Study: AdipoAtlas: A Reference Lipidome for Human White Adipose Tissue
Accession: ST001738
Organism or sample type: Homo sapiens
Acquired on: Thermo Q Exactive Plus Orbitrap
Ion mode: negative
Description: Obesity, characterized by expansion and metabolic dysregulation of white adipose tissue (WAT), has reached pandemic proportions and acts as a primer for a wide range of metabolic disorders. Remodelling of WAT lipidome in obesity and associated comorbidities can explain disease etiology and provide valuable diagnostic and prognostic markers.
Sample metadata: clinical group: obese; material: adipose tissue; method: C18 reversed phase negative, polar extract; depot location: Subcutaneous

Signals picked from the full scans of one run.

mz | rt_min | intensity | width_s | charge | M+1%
812.281 | 6.32 | 4.3e4 | 11 | - | -
806.264 | 6.33 | 3.9e4 | 14 | - | -
365.265 | 6.33 | 3.7e4 | 8 | - | -
374.291 | 6.34 | 9.5e5 | 10 | 1 | 20
608.318 | 6.34 | 4.0e5 | 14 | 1 | 31
744.293 | 6.34 | 7.8e4 | 14 | 1 | 36
530.302 | 6.34 | 6.6e4 | 14 | 1 | 32
366.259 | 6.34 | 5.5e4 | 8 | - | -
677.309 | 6.34 | 5.5e4 | 16 | - | -
598.290 | 6.34 | 4.7e4 | 13 | - | -
480.309 | 6.34 | 4.7e4 | 12 | - | -
670.289 | 6.34 | 4.4e4 | 14 | 1 | 35
738.276 | 6.34 | 4.4e4 | 13 | - | -
269.212 | 6.34 | 6.9e4 | 12 | - | -
676.306 | 6.36 | 1.6e5 | 16 | - | -
364.262 | 6.36 | 1.5e5 | 9 | - | -
513.310 | 6.36 | 4.0e4 | 8 | - | -
310.931 | 6.37 | 5.5e5 | 27 | - | -
687.411 | 6.37 | 7.8e4 | 10 | 1 | 42
281.248 | 6.39 | 4.1e4 | 16 | - | -
452.278 | 6.41 | 5.4e4 | 10 | - | -
206.973 | 6.50 | 7.5e5 | 5 | - | -
158.978 | 6.52 | 5.8e5 | 5 | - | -
631.349 | 6.52 | 5.3e4 | 16 | - | -
178.978 | 6.54 | 1.1e6 | 14 | - | -
321.210 | 6.54 | 1.9e5 | 9 | 1 | 20
574.394 | 6.55 | 9.2e5 | 15 | 1 | 19
206.973 | 6.56 | 7.4e5 | 5 | - | -
641.378 | 6.57 | 3.9e5 | 15 | 1 | 32
572.384 | 6.58 | 2.1e5 | 15 | - | -
777.353 | 6.59 | 7.8e4 | 17 | - | -
845.340 | 6.59 | 4.2e4 | 16 | 1 | 37
709.365 | 6.60 | 1.7e5 | 16 | 1 | 35
703.348 | 6.60 | 5.0e4 | 15 | - | -
372.275 | 6.60 | 1.1e5 | 9 | 1 | 22
563.361 | 6.60 | 7.3e4 | 15 | - | -
566.346 | 6.63 | 6.4e5 | 14 | 1 | 29
634.334 | 6.63 | 8.9e4 | 15 | 1 | 28
513.368 | 6.63 | 5.1e4 | 11 | 1 | 34
702.321 | 6.63 | 3.8e4 | 15 | - | -
771.336 | 6.64 | 4.9e4 | 17 | - | -
158.978 | 6.66 | 5.8e5 | 8 | - | -
178.978 | 6.68 | 1.0e6 | 7 | - | -
485.338 | 6.68 | 3.4e5 | 10 | 1 | 27
553.326 | 6.69 | 4.6e4 | 9 | - | -
386.291 | 6.71 | 4.2e5 | 9 | 1 | 23
376.262 | 6.72 | 9.4e4 | 8 | 1 | 19
478.294 | 6.75 | 1.0e5 | 11 | - | -
288.937 | 6.79 | 1.1e5 | 56 | - | -
178.978 | 6.81 | 9.2e5 | 6 | - | -
134.866 | 6.87 | 3.7e5 | 87 | - | -
271.228 | 6.94 | 7.5e4 | 11 | 1 | 19
243.953 | 6.94 | 5.6e4 | 73 | - | -
172.958 | 6.98 | 4.9e4 | 8 | - | -
301.217 | 7.02 | 1.9e5 | 9 | 1 | 23
356.924 | 7.06 | 5.7e4 | 241 | - | -
524.336 | 7.08 | 4.1e5 | 16 | 1 | 25
387.156 | 7.08 | 4.8e4 | 8 | - | -
592.323 | 7.10 | 5.2e4 | 18 | - | -
294.953 | 7.12 | 2.2e5 | 131 | - | -
178.978 | 7.13 | 8.7e5 | 15 | - | -
285.207 | 7.13 | 5.7e4 | 9 | - | -
424.912 | 7.15 | 7.1e4 | 117 | - | -
178.978 | 7.20 | 8.3e5 | 4 | - | -
436.283 | 7.20 | 2.1e5 | 11 | - | -
437.287 | 7.24 | 4.8e4 | 11 | - | -
654.409 | 7.24 | 8.4e4 | 9 | 1 | 26
178.978 | 7.28 | 8.0e5 | 3 | - | -
653.406 | 7.28 | 2.0e5 | 9 | - | -
277.217 | 7.29 | 4.8e4 | 17 | - | -
527.355 | 7.30 | 4.1e4 | 13 | - | -
526.351 | 7.33 | 1.1e5 | 19 | - | -
297.243 | 7.36 | 4.4e4 | 26 | - | -
178.978 | 7.37 | 7.7e5 | 4 | - | -
310.931 | 7.37 | 6.8e5 | 50 | - | -
465.301 | 7.37 | 4.5e4 | 8 | 1 | 35
550.352 | 7.41 | 6.6e4 | 18 | - | -
718.417 | 7.41 | 4.2e4 | 8 | 1 | 41
655.422 | 7.42 | 7.8e5 | 9 | 1 | 42
701.427 | 7.42 | 1.6e5 | 9 | 1 | 53
691.398 | 7.43 | 1.6e5 | 9 | 1 | 45
560.886 | 7.44 | 4.4e4 | 85 | - | -
440.889 | 7.45 | 2.0e5 | 117 | 1 | 12
242.943 | 7.46 | 1.2e6 | 89 | - | -
530.867 | 7.47 | 6.6e4 | 114 | - | -
388.307 | 7.47 | 4.2e4 | 9 | 1 | 25
576.864 | 7.48 | 1.2e5 | 82 | - | -
178.978 | 7.49 | 8.1e5 | 7 | - | -
462.299 | 7.49 | 6.3e4 | 13 | 1 | 28
339.233 | 7.49 | 4.8e4 | 8 | 1 | 29
395.908 | 7.49 | 4.7e4 | 80 | - | -
242.943 | 7.49 | 1.2e6 | 3 | - | -
234.912 | 7.53 | 5.3e4 | 272 | - | -
226.963 | 7.54 | 7.8e4 | 376 | - | -
712.839 | 7.54 | 4.1e4 | 63 | - | -
310.931 | 7.55 | 6.7e5 | 3 | - | -
718.856 | 7.55 | 4.5e4 | 58 | - | -
552.367 | 7.56 | 5.3e4 | 18 | - | -
134.865 | 7.56 | 9.3e5 | 115 | - | -
178.978 | 7.56 | 7.9e5 | 5 | - | -
492.899 | 7.56 | 5.4e4 | 115 | - | -
344.281 | 7.56 | 4.1e4 | 9 | - | -
206.973 | 7.57 | 6.2e5 | 81 | - | -
368.890 | 7.57 | 1.8e5 | 117 | - | -
284.925 | 7.57 | 3.8e4 | 113 | - | -
504.864 | 7.58 | 9.0e4 | 109 | - | -
644.851 | 7.60 | 7.8e4 | 63 | - | -
178.978 | 7.62 | 7.8e5 | 2 | - | -
508.876 | 7.62 | 1.6e5 | 115 | - | -
640.839 | 7.62 | 4.3e4 | 29 | - | -
358.861 | 7.62 | 3.8e4 | 35 | - | -
401.925 | 7.63 | 4.0e4 | 107 | - | -
242.943 | 7.64 | 1.2e6 | 22 | - | -
572.852 | 7.64 | 6.5e4 | 76 | - | -
588.837 | 7.64 | 3.7e4 | 93 | - | -
520.850 | 7.66 | 5.4e4 | 107 | - | -
134.865 | 7.70 | 9.6e5 | 8 | - | -
370.887 | 7.72 | 6.4e4 | 115 | - | -
297.243 | 7.72 | 5.6e4 | 11 | - | -
561.122 | 7.74 | 3.7e4 | 8 | - | -
356.130 | 7.75 | 7.5e4 | 9 | - | -
361.181 | 7.75 | 4.2e4 | 8 | - | -
227.202 | 7.81 | 4.1e4 | 10 | - | -
178.978 | 7.86 | 7.4e5 | 10 | - | -
310.931 | 7.86 | 7.0e5 | 48 | - | -
536.884 | 7.86 | 5.0e4 | 102 | - | -
134.866 | 7.87 | 3.5e5 | 8 | - | -
402.885 | 7.87 | 5.1e4 | 155 | - | -
463.208 | 7.88 | 5.2e4 | 9 | - | -
327.233 | 7.88 | 1.2e6 | 9 | 1 | 24
395.220 | 7.88 | 9.4e4 | 8 | - | -
370.296 | 7.91 | 4.3e4 | 10 | - | -
242.943 | 7.94 | 1.2e6 | 11 | - | -
178.978 | 7.94 | 6.7e5 | 5 | - | -
271.228 | 7.94 | 7.8e4 | 27 | - | -
393.214 | 7.94 | 5.7e4 | 9 | - | -
404.302 | 7.94 | 4.0e4 | 10 | - | -
178.978 | 7.98 | 6.6e5 | 88 | - | -
695.417 | 7.98 | 7.4e4 | 9 | 1 | 46
134.865 | 8.03 | 9.9e5 | 27 | - | -
387.197 | 8.03 | 5.7e4 | 11 | 1 | 21
519.150 | 8.04 | 4.9e4 | 11 | - | -
655.125 | 8.04 | 4.0e4 | 12 | 1 | 27
697.432 | 8.05 | 2.4e5 | 8 | 1 | 51
382.145 | 8.05 | 9.6e4 | 11 | - | -
743.438 | 8.05 | 6.5e4 | 7 | 1 | 54
733.409 | 8.05 | 5.5e4 | 8 | 1 | 51
587.138 | 8.07 | 6.4e4 | 13 | - | -
253.217 | 8.07 | 1.2e5 | 12 | - | -
451.163 | 8.07 | 4.5e4 | 10 | - | -
415.192 | 8.09 | 5.1e4 | 11 | - | -
134.866 | 8.10 | 3.7e5 | 8 | - | -
242.943 | 8.12 | 1.2e6 | 17 | - | -
568.362 | 8.12 | 2.1e5 | 15 | 1 | 29
502.427 | 8.20 | 5.1e4 | 10 | 1 | 38
406.273 | 8.20 | 4.6e4 | 10 | - | -
416.302 | 8.21 | 1.2e5 | 10 | - | -
465.207 | 8.25 | 4.9e4 | 8 | - | -
439.208 | 8.26 | 9.4e4 | 9 | 1 | 23
485.201 | 8.26 | 4.3e4 | 9 | 1 | 38
134.865 | 8.26 | 9.7e5 | 5 | - | -
371.220 | 8.26 | 1.5e5 | 9 | 1 | 29
433.191 | 8.26 | 1.1e5 | 9 | 1 | 25
501.178 | 8.26 | 7.9e4 | 9 | 1 | 35
569.166 | 8.26 | 6.7e4 | 9 | 1 | 33
637.153 | 8.26 | 6.0e4 | 11 | 1 | 26
437.213 | 8.26 | 5.4e4 | 9 | - | -
432.161 | 8.26 | 4.6e4 | 10 | - | -
299.259 | 8.26 | 4.3e4 | 9 | 1 | 28
507.195 | 8.26 | 4.1e4 | 9 | - | -
498.916 | 8.33 | 4.7e4 | 112 | - | -
514.893 | 8.35 | 3.0e5 | 111 | - | -
582.881 | 8.35 | 1.9e5 | 110 | - | -
578.869 | 8.35 | 4.8e4 | 26 | - | -
656.885 | 8.35 | 4.7e4 | 25 | - | -
498.847 | 8.35 | 4.1e4 | 15 | - | -
520.910 | 8.39 | 1.8e5 | 109 | - | -
327.921 | 8.39 | 4.4e4 | 28 | - | -
364.938 | 8.39 | 3.9e4 | 26 | - | -
640.839 | 8.39 | 3.7e4 | 18 | - | -
510.881 | 8.40 | 8.1e4 | 105 | - | -
430.928 | 8.40 | 7.1e4 | 113 | - | -
712.839 | 8.40 | 3.8e4 | 13 | - | -
134.865 | 8.41 | 9.7e5 | 8 | - | -
362.941 | 8.41 | 2.5e5 | 163 | - | -
588.898 | 8.41 | 9.3e4 | 107 | - | -
352.912 | 8.41 | 5.2e4 | 28 | - | -
598.855 | 8.41 | 5.1e4 | 26 | - | -
650.868 | 8.42 | 8.6e4 | 25 | - | -
438.874 | 8.42 | 4.4e4 | 107 | - | -
718.856 | 8.42 | 4.4e4 | 10 | - | -
310.931 | 8.43 | 7.1e5 | 8 | - | -
297.243 | 8.43 | 9.2e4 | 12 | 1 | 21
379.922 | 8.43 | 5.9e4 | 117 | - | -
436.877 | 8.44 | 1.1e5 | 112 | - | -
134.866 | 8.45 | 3.9e5 | 2 | - | -
442.894 | 8.45 | 1.0e5 | 113 | - | -
408.161 | 8.55 | 1.1e5 | 15 | - | -
329.249 | 8.58 | 4.0e5 | 8 | 1 | 22
477.178 | 8.58 | 1.3e5 | 11 | 1 | 26
